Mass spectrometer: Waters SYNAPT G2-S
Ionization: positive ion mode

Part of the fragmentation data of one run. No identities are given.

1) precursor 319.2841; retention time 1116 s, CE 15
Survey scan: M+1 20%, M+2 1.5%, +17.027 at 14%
59.9112 [32]
60.0648 [100]
71.8950 [36]
78.8894 [36]
82.9332 [50]
86.8675 [84]
90.0692 [45]
104.8562 [38]
107.0842 [36]
117.0283 [43]
133.9565 [86]
139.1717 [32]
159.7985 [38]
170.8875 [32]
192.9815 [50]
193.9024 [34]
198.0346 [30]
204.1348 [27]
206.0428 [54]
234.9029 [39]
254.7764 [43]
259.8025 [29]
272.7206 [30]
280.2560 [45]
280.7702 [59]
286.2437 [30]
293.1427 [46]
296.1368 [84]

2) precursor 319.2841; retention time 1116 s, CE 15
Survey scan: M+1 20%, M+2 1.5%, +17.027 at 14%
53.9824 [100]
71.0573 [41]
166.0396 [41]
182.1792 [41]
253.8498 [57]
256.9076 [48]
256.9447 [30]
278.9604 [35]
287.8345 [80]

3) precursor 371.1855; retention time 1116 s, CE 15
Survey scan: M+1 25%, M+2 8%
75.0260 [9]
104.9827 [6]
118.9973 [33]
121.0133 [16]
137.0084 [11]
153.0022 [5]
159.0624 [8]
179.0340 [100]
195.0283 [55]
197.0442 [29]
219.0649 [11]
221.0793 [6]
237.0760 [18]
255.0659 [16]
357.0351 [4]

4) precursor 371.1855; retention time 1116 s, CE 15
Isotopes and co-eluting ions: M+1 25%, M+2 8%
75.0257 [8]
91.0536 [10]
118.9981 [35]
119.0857 [9]
121.0144 [10]
137.0085 [19]
179.0345 [100]
195.0302 [70]
197.0435 [24]
213.0446 [6]
219.0665 [8]
221.0798 [10]
237.0764 [24]
255.0658 [23]
339.1573 [5]

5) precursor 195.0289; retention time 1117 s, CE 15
67.0897 [13]
88.9110 [13]
104.0855 [20]
118.0239 [63]
133.0457 [30]
134.9915 [100]
134.9953 [27]
135.0448 [13]
135.0652 [63]
135.9954 [62]
149.0085 [15]
151.0242 [18]
152.9995 [14]
153.0080 [18]
153.9213 [14]
154.9992 [15]
176.0980 [19]
178.9981 [16]
179.0339 [50]
179.0393 [23]
180.0319 [14]
180.0379 [37]
188.8742 [16]

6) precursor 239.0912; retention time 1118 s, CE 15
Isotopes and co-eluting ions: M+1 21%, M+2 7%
51.0488 [40]
61.0124 [99]
70.0895 [26]
75.0145 [30]
83.9453 [22]
94.0661 [21]
100.1040 [19]
105.0140 [24]
108.8874 [34]
108.9244 [22]
157.9877 [36]
165.1340 [25]
174.0305 [27]
178.9633 [48]
179.0293 [33]
179.0368 [44]
179.0946 [26]
180.0921 [26]
181.9405 [26]
192.9795 [100]
196.0295 [36]
196.9088 [29]
197.0235 [88]
211.1008 [25]
212.1819 [37]
215.0921 [32]
234.8196 [37]
235.9726 [27]

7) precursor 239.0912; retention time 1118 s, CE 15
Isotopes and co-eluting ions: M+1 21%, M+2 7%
71.9891 [53]
74.0650 [33]
118.9966 [49]
120.0977 [37]
145.0440 [100]
152.0257 [60]
168.0906 [42]
179.0336 [53]
191.1896 [37]
192.9795 [60]
196.0264 [44]
197.0283 [53]
198.9524 [35]
215.0170 [44]

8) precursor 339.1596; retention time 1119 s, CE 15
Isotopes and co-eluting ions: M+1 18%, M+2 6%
58.9995 [100]
109.9802 [42]
122.0146 [21]
128.8901 [19]
133.9915 [19]
144.0948 [30]
165.0747 [19]
175.1551 [26]
197.8831 [29]
204.0376 [17]
208.0176 [33]
224.0170 [20]
238.9250 [18]
243.8377 [19]
253.8149 [28]
255.0616 [18]
263.8850 [47]
282.0102 [20]
286.0945 [40]
295.1956 [42]
296.6941 [20]
299.1833 [21]
305.1095 [23]
305.7035 [18]
305.8124 [46]
322.2207 [21]
325.8535 [40]
327.1473 [29]

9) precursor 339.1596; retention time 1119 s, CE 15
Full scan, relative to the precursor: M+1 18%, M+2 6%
73.0406 [36]
120.9572 [23]
121.0992 [21]
161.1159 [20]
181.0308 [23]
240.2385 [100]
257.0708 [28]
288.8215 [16]
304.9190 [35]
314.3011 [20]
324.1760 [20]

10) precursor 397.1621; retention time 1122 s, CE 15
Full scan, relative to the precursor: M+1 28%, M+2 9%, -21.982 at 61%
64.0297 [2]
91.0539 [4]
118.9983 [7]
134.9944 [3]
137.0078 [6]
153.0022 [2]
161.0794 [2]
165.9892 [2]
179.0349 [22]
180.0303 [7]
180.0392 [3]
192.0307 [4]
195.0296 [14]
197.0342 [3]
197.0424 [2]
200.0556 [2]
213.0392 [2]
216.2227 [2]
217.0357 [3]
219.0310 [4]
237.0772 [10]
255.0673 [3]
256.0655 [6]
273.0781 [2]
296.0988 [2]
339.6779 [2]
339.9970 [4]
397.1612 [100]

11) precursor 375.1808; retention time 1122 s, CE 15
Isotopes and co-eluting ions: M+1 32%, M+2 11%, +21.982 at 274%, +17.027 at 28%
75.0261 [8]
91.0546 [7]
104.9829 [6]
118.9978 [37]
119.0866 [11]
119.9977 [6]
121.0140 [27]
135.0623 [4]
137.0097 [13]
179.0341 [100]
180.0356 [27]
181.0331 [4]
195.0290 [65]
196.0292 [12]
197.0256 [7]
197.0415 [9]
197.0462 [29]
219.0634 [11]
221.0800 [9]
222.0824 [4]
237.0770 [19]
238.0739 [6]
239.0918 [7]
255.0650 [17]
339.1573 [6]
340.1614 [5]

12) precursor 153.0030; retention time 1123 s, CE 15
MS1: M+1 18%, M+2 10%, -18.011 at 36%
61.3750 [54]
75.0275 [100]
78.3063 [71]

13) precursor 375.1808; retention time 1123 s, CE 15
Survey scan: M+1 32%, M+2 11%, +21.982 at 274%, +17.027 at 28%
75.0259 [9]
104.9830 [5]
118.9980 [37]
119.0859 [11]
121.0141 [13]
135.0628 [5]
137.0094 [19]
179.0341 [100]
180.0354 [19]
181.0318 [6]
195.0294 [53]
196.0291 [7]
196.0351 [6]
197.0255 [5]
197.0437 [27]
213.0410 [5]
219.0675 [5]
237.0768 [18]
255.0675 [11]
339.1577 [6]

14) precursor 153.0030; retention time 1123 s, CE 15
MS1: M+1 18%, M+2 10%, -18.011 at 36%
118.9990 [100]

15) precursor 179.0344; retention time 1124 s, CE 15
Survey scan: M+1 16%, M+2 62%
53.9896 [25]
64.0680 [100]
67.0896 [28]
69.0624 [23]
83.9132 [40]
98.9285 [23]
118.9990 [71]
120.9966 [23]
121.9967 [32]
131.1358 [35]
137.0100 [60]
145.0450 [31]
145.1361 [46]
150.0353 [38]
151.0222 [25]
152.0473 [25]
164.8887 [26]

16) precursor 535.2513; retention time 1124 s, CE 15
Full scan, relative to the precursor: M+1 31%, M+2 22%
153.1536 [21]
179.0037 [59]
181.0009 [23]
194.9977 [33]
195.9943 [9]
196.1635 [9]
217.0157 [17]
219.8356 [10]
253.0148 [65]
254.0167 [41]
255.0306 [100]
263.2186 [15]
291.0136 [16]
297.0757 [43]
297.7460 [14]
298.0795 [20]
309.1160 [10]
315.0922 [11]
365.7669 [10]
366.7342 [9]
403.9706 [10]
413.4976 [9]
420.7517 [17]
450.1798 [15]
456.9092 [9]
490.1038 [14]
494.8666 [9]
525.9907 [13]

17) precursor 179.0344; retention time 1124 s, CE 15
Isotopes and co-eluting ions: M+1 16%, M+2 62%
136.9888 [100]
137.0079 [40]
143.0308 [46]
152.0237 [40]

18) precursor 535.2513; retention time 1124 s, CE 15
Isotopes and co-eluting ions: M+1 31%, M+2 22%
135.0307 [5]
179.0007 [100]
180.9979 [6]
194.9948 [16]
210.9896 [6]
212.9817 [6]
241.0173 [8]
253.0149 [37]
253.1865 [4]
254.0111 [4]
255.0108 [18]
255.0318 [43]
256.0317 [23]
257.0315 [6]
295.0593 [6]
297.0805 [11]
297.0891 [7]
414.1237 [7]
417.0338 [6]
464.6870 [8]
520.3270 [4]
529.3143 [5]

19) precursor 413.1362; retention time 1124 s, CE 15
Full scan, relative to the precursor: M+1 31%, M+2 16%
82.9427 [35]
108.9732 [44]
140.9793 [47]
142.1239 [44]
146.9294 [35]
160.0625 [44]
166.1461 [50]
179.0319 [40]
185.2354 [97]
199.1890 [46]
218.8245 [85]
236.1326 [46]
238.0817 [50]
249.0501 [53]
264.0143 [37]
268.1167 [44]
271.0837 [44]
306.1251 [91]
322.0273 [40]
323.1633 [59]
359.7686 [37]
367.1226 [41]
369.1859 [47]
369.2571 [66]
374.2849 [46]
374.2938 [35]
377.7638 [100]
413.1385 [60]

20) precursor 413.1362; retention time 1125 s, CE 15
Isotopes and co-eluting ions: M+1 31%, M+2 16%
89.9581 [13]
118.9942 [11]
180.9881 [5]
191.8327 [15]
195.0260 [8]
197.0294 [27]
289.9637 [100]
293.0248 [7]
294.0262 [6]
347.7274 [19]
372.1650 [11]
375.8998 [61]
401.8481 [12]
401.8771 [43]

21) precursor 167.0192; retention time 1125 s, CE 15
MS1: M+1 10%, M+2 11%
116.9825 [11]
118.9971 [15]
134.9947 [100]
135.9954 [31]
137.0041 [12]

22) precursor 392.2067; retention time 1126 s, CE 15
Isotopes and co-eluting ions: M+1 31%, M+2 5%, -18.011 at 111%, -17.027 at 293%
75.0258 [8]
91.0551 [7]
118.9980 [41]
119.0858 [17]
120.9961 [7]
121.0136 [26]
135.0630 [5]
137.0088 [14]
179.0343 [100]
180.0355 [24]
181.0319 [13]
195.0295 [76]
196.0312 [14]
197.0267 [5]
197.0440 [33]
213.0393 [6]
219.0671 [8]
220.0675 [4]
221.0803 [14]
222.0883 [4]
237.0765 [33]
238.0763 [5]
239.0720 [5]
239.0906 [10]
240.0926 [4]
255.0657 [11]
339.1598 [13]
357.1694 [10]

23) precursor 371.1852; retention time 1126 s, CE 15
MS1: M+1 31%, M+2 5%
75.0252 [6]
118.9978 [24]
119.0867 [7]
121.0142 [25]
135.0622 [5]
137.0084 [13]
179.0342 [100]
193.0513 [4]
195.0295 [54]
197.0438 [32]
213.0392 [4]
219.0664 [11]
221.0791 [6]
237.0756 [18]
239.0933 [6]
255.0647 [13]
339.1609 [13]

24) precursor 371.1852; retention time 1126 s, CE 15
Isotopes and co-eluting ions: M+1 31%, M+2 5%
75.0276 [5]
91.0549 [4]
118.9984 [25]
119.0858 [9]
121.0139 [18]
137.0097 [13]
153.0031 [4]
179.0346 [100]
180.0334 [5]
195.0296 [52]
197.0440 [20]
213.0423 [4]
219.0672 [11]
221.0835 [17]
237.0758 [19]
255.0659 [7]
339.1557 [5]

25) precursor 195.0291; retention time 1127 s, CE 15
58.0388 [5]
59.0008 [6]
66.0814 [7]
75.0257 [6]
79.0237 [6]
88.9523 [10]
109.0412 [8]
117.9812 [10]
118.9986 [26]
121.0456 [9]
124.9877 [15]
134.9935 [100]
135.0287 [8]
135.0620 [12]
135.9891 [6]
151.9425 [6]
151.9791 [7]
153.0040 [11]
154.1749 [6]
155.0345 [9]
166.1326 [6]
166.9851 [7]
179.0289 [18]
179.0381 [15]
180.0381 [9]
181.0297 [6]
187.1836 [10]
193.0785 [9]

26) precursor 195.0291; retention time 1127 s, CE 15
91.0544 [19]
105.9966 [18]
106.9806 [17]
116.9818 [27]
116.9890 [13]
133.0181 [15]
134.9934 [94]
134.9979 [17]
135.0633 [18]
136.0490 [18]
137.0083 [31]
151.1868 [14]
153.0038 [100]
153.9960 [23]
154.0040 [25]
157.0261 [21]
167.0162 [67]
179.0303 [62]
179.0365 [51]
181.0305 [13]

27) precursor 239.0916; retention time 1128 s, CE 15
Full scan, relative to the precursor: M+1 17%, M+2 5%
53.9612 [17]
73.9041 [22]
80.8810 [29]
84.0556 [17]
107.1318 [17]
115.9588 [26]
120.9765 [69]
124.9829 [17]
133.0448 [33]
134.0122 [100]
134.8253 [28]
135.0613 [31]
145.0484 [26]
146.0031 [23]
147.1405 [21]
165.8493 [33]
166.1368 [16]
169.1974 [21]
179.0366 [22]
180.0330 [23]
191.1857 [17]
192.9814 [55]
194.9632 [17]
206.2384 [22]
206.7634 [69]
228.8850 [23]
234.0629 [33]

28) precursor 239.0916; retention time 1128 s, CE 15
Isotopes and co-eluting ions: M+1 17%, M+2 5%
52.9663 [25]
75.0264 [58]
147.0229 [25]
151.0555 [23]
158.8559 [22]
179.0308 [100]
179.9648 [55]
180.0375 [25]
194.9600 [72]
197.0311 [35]
199.0262 [29]
204.0840 [35]
212.9702 [26]

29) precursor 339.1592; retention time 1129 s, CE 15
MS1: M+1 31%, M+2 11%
60.9146 [32]
67.9258 [31]
75.0624 [31]
107.8999 [44]
142.8179 [40]
169.8959 [76]
173.1722 [40]
181.8582 [39]
189.7967 [39]
192.2111 [99]
197.1371 [46]
222.0551 [49]
233.2731 [33]
234.7878 [33]
247.2875 [58]
257.1970 [48]
259.7903 [37]
261.8833 [32]
269.0480 [53]
280.2126 [42]
294.0608 [33]
297.2093 [51]
304.1940 [100]
304.2046 [44]
327.0129 [56]
327.3071 [33]
332.2430 [62]
334.7985 [42]

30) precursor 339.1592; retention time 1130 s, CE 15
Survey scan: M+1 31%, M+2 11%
90.1204 [46]
102.0097 [100]
181.0883 [33]
186.0615 [39]
189.0663 [42]
234.1096 [44]
245.7955 [81]
255.0625 [46]
256.0643 [25]
336.8329 [30]

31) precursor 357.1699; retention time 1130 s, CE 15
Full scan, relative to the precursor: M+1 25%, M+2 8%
76.0254 [15]
118.9986 [41]
119.0037 [14]
119.0856 [16]
121.0125 [10]
145.0493 [11]
151.0023 [9]
169.1420 [11]
179.0334 [100]
180.0377 [49]
181.0126 [22]
194.0523 [10]
195.0294 [12]
196.9732 [16]
197.0406 [25]
199.0405 [10]
219.0641 [10]
237.0739 [10]
253.1124 [94]
256.0730 [11]
268.2957 [10]
268.3041 [10]
282.9057 [9]
297.1100 [13]
307.2628 [23]
313.1763 [10]

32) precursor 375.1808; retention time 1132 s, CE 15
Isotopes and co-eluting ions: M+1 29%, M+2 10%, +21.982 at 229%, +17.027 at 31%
75.0257 [6]
118.9983 [49]
119.0854 [12]
119.9992 [5]
120.9948 [5]
121.0131 [13]
135.0612 [7]
137.0091 [15]
137.0410 [4]
159.0626 [4]
179.0346 [100]
180.0349 [30]
181.0317 [5]
193.0493 [5]
195.0288 [63]
196.0313 [7]
197.0253 [4]
197.0451 [23]
198.0463 [9]
199.0420 [5]
219.0652 [16]
221.0766 [4]
221.0818 [9]
237.0755 [13]
255.0667 [9]

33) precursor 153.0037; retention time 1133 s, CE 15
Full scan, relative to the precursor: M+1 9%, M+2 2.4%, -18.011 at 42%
58.8036 [42]
83.4095 [83]
116.4423 [100]
136.9069 [72]

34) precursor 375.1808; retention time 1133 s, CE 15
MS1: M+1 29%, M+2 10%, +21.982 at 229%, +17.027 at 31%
75.0270 [7]
91.0547 [6]
118.9991 [28]
119.0863 [10]
121.0136 [15]
137.0094 [16]
179.0348 [100]
180.0350 [21]
193.0482 [5]
195.0295 [52]
195.0607 [5]
196.0304 [14]
197.0456 [19]
219.0662 [7]
221.0797 [4]
237.0756 [15]
255.0639 [8]

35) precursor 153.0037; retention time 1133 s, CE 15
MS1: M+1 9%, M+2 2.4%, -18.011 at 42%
56.3515 [100]
102.4341 [88]
113.2587 [88]
118.9989 [84]

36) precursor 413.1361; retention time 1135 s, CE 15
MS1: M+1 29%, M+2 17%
72.9685 [33]
105.0168 [50]
106.0646 [33]
118.1564 [45]
135.1159 [48]
135.9928 [47]
176.2198 [59]
196.0295 [38]
200.2118 [52]
239.2226 [83]
253.2028 [53]
290.7716 [48]
303.7489 [64]
307.2934 [67]
323.0335 [38]
323.0570 [43]
324.0544 [79]
335.2447 [43]
338.2229 [100]
339.1591 [36]
346.9956 [52]
347.7751 [36]
353.7253 [38]
356.3658 [52]
391.0846 [52]
393.1430 [38]
395.2160 [53]
397.9274 [36]

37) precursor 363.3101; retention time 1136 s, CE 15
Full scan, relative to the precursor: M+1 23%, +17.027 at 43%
103.0180 [47]
202.9199 [82]
218.7609 [47]
254.7505 [97]
301.0914 [100]
321.1499 [79]
353.3961 [71]

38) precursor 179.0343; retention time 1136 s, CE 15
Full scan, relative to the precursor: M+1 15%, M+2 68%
77.0220 [46]
118.9945 [33]
118.9996 [100]
121.0134 [24]
133.0147 [28]
137.0101 [24]

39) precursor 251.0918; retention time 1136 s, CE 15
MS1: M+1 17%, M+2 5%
134.9942 [16]
135.0642 [18]
153.0028 [50]
164.0041 [35]
164.9515 [19]
166.9278 [12]
179.0370 [14]
192.9789 [35]
193.0476 [17]
194.9588 [35]
195.0320 [100]
210.9929 [12]
212.9738 [16]

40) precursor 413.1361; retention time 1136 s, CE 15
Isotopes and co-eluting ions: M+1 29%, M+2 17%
121.1015 [100]
223.0446 [31]
233.1764 [79]
249.1627 [29]
257.0988 [29]
293.0299 [62]
293.2991 [46]
294.9997 [27]
372.9834 [40]

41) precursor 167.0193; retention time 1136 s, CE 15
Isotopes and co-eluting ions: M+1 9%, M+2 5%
104.9491 [36]
118.9990 [27]
134.9929 [100]
139.9850 [23]
153.0006 [54]

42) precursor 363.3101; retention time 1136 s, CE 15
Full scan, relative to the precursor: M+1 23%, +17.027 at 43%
91.0543 [100]
105.0723 [79]
120.8689 [63]
195.0286 [47]
201.0489 [83]
252.9461 [50]
288.2277 [50]
331.9218 [57]

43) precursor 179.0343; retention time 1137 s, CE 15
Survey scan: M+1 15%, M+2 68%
75.0264 [31]
120.9769 [31]
121.0125 [85]
150.0466 [100]
163.0511 [42]

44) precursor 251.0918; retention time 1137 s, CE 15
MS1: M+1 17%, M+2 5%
91.0226 [23]
102.9662 [21]
133.0499 [17]
134.9931 [65]
145.0506 [18]
153.0034 [43]
172.0650 [21]
177.0198 [62]
182.0113 [21]
192.9790 [100]
193.9823 [19]
194.9563 [38]
194.9782 [61]
195.0310 [97]
203.0810 [19]
209.9144 [17]
212.0473 [25]
245.9984 [16]

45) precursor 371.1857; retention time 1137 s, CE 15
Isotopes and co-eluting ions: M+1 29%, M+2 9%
75.0267 [4]
91.0543 [5]
118.9984 [37]
119.0857 [9]
121.0142 [32]
137.0085 [17]
159.0626 [4]
179.0339 [100]
195.0290 [53]
197.0451 [25]
219.0658 [14]
221.0794 [13]
237.0760 [18]
255.0643 [15]
339.1584 [9]

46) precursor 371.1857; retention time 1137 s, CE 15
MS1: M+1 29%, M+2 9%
91.0531 [4]
104.9826 [7]
118.9977 [27]
119.0851 [5]
121.0129 [21]
137.0096 [14]
137.0416 [4]
179.0338 [100]
180.0351 [4]
195.0290 [53]
197.0411 [6]
197.0459 [12]
213.0418 [6]
219.0651 [8]
221.0788 [9]
237.0757 [16]
239.0928 [5]
255.0644 [17]
273.0741 [5]
339.1628 [8]
357.1733 [5]

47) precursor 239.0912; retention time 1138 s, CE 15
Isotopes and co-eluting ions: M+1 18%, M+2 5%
68.0700 [37]
74.1038 [38]
98.9755 [31]
112.9257 [35]
124.0633 [48]
131.0307 [28]
139.8434 [35]
139.8595 [36]
153.8630 [33]
157.1887 [71]
160.9482 [43]
163.1207 [41]
166.9082 [66]
166.9819 [60]
174.8847 [66]
179.0288 [72]
179.0367 [100]
180.0391 [30]
181.0547 [56]
184.0657 [46]
193.9231 [35]
194.9622 [31]
195.0330 [35]
200.8942 [28]
203.8271 [28]
218.2212 [35]
233.8327 [26]
235.7767 [29]

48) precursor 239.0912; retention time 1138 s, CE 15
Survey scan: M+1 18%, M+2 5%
132.0347 [32]
179.0322 [25]
181.1005 [28]
189.0707 [33]
192.9820 [100]
194.9615 [51]
195.0289 [33]
200.1824 [32]
225.0080 [49]

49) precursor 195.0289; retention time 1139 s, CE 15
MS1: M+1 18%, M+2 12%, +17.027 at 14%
54.9616 [20]
74.0904 [15]
75.0260 [18]
86.1003 [23]
92.9455 [14]
103.0041 [20]
109.9725 [14]
114.8380 [26]
116.0045 [24]
120.0335 [28]
121.0149 [26]
121.8379 [24]
126.9584 [24]
134.9880 [18]
134.9936 [100]
135.0603 [36]
136.9887 [81]
137.9909 [14]
149.0109 [14]
151.0235 [53]
152.9942 [14]
153.0005 [47]
153.0089 [25]
154.9874 [49]
170.9212 [22]
174.0246 [19]
179.0339 [69]
181.0106 [31]

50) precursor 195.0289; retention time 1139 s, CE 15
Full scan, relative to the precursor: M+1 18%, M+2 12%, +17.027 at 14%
55.0328 [11]
62.9899 [24]
91.0191 [38]
91.0532 [13]
99.0995 [11]
104.9466 [22]
107.0326 [15]
116.9810 [24]
119.0085 [18]
133.0112 [13]
134.0600 [12]
134.9945 [100]
135.9945 [13]
152.0914 [10]
153.0027 [60]
153.0072 [13]
172.1952 [9]
179.0315 [31]
179.0361 [53]
179.0857 [15]
181.0351 [8]
186.8772 [9]
195.0256 [8]

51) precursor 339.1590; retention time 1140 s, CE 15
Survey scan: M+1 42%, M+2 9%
52.9338 [33]
73.1038 [100]
78.0328 [22]
108.0443 [28]
120.9893 [29]
130.0020 [39]
134.1093 [39]
148.0565 [31]
149.0756 [26]
149.9651 [26]
158.8242 [22]
180.0850 [42]
192.1304 [24]
200.2008 [32]
201.9980 [46]
204.7913 [36]
218.1899 [25]
240.8419 [39]
243.0471 [44]
253.8953 [51]
254.2624 [40]
263.0740 [31]
271.7956 [39]
272.9339 [26]
282.1122 [26]
290.9502 [39]
300.3093 [24]
314.0072 [26]
